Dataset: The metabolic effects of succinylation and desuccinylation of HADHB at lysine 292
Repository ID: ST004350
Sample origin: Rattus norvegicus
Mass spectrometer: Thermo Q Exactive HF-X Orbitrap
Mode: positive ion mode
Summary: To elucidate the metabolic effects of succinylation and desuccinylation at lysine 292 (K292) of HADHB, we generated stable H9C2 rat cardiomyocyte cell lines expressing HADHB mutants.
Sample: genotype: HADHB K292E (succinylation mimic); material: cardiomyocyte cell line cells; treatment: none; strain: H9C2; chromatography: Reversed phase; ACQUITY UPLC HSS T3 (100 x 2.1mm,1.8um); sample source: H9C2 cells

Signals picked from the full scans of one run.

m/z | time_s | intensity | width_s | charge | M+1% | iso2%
188.1280 | 266 | 1.0e6 | 8 | - | - | -
620.9328 | 266 | 7.8e5 | 8 | - | - | -
133.1015 | 266 | 7.2e5 | 16 | - | - | -
198.0046 | 267 | 5.7e6 | 5 | - | - | -
932.3360 | 267 | 8.0e5 | 5 | - | - | -
183.0784 | 268 | 6.5e6 | 5 | - | - | -
834.4114 | 268 | 1.8e6 | 8 | - | - | -
991.8039 | 268 | 1.5e6 | 8 | - | - | -
508.7053 | 268 | 1.2e6 | 4 | - | - | -
201.0886 | 268 | 6.9e5 | 6 | - | - | -
205.0600 | 269 | 9.2e5 | 3 | - | - | -
111.5413 | 269 | 8.6e5 | 20 | - | - | -
85.0289 | 269 | 6.7e5 | 4 | - | - | -
316.2846 | 269 | 1.0e6 | 7 | - | - | -
202.1807 | 270 | 5.4e6 | 4 | - | - | -
163.0751 | 270 | 4.8e6 | 5 | - | - | -
210.0218 | 270 | 1.2e6 | 3 | - | - | -
224.1625 | 270 | 9.7e5 | 4 | - | - | -
167.1432 | 270 | 9.3e5 | 4 | - | - | -
131.0856 | 271 | 3.2e6 | 7 | - | - | -
526.2235 | 271 | 2.1e6 | 4 | - | - | -
117.0703 | 271 | 1.8e6 | 7 | - | - | -
260.1437 | 271 | 7.2e5 | 4 | - | - | -
190.1594 | 272 | 8.7e6 | 7 | 1 | 15 | -
933.4546 | 272 | 2.9e6 | 5 | - | - | -
291.2362 | 272 | 2.7e6 | 6 | - | - | -
187.0647 | 272 | 1.7e6 | 7 | - | - | -
239.1253 | 272 | 3.4e6 | 6 | - | - | -
835.1507 | 272 | 2.3e6 | 9 | - | - | -
130.1227 | 272 | 1.4e6 | 4 | - | - | -
309.1668 | 272 | 1.0e6 | 23 | - | - | -
144.1381 | 273 | 9.3e6 | 4 | - | - | -
129.0913 | 273 | 7.1e5 | 8 | - | - | -
157.0250 | 274 | 5.6e6 | 5 | 2 | 16 | -
99.0808 | 274 | 2.4e6 | 8 | - | - | -
165.0114 | 274 | 2.3e6 | 5 | - | - | -
744.8863 | 274 | 1.3e6 | 4 | - | - | -
149.0366 | 274 | 1.2e6 | 4 | - | - | -
166.0309 | 274 | 1.0e6 | 4 | - | - | -
177.5389 | 274 | 9.4e5 | 4 | - | - | -
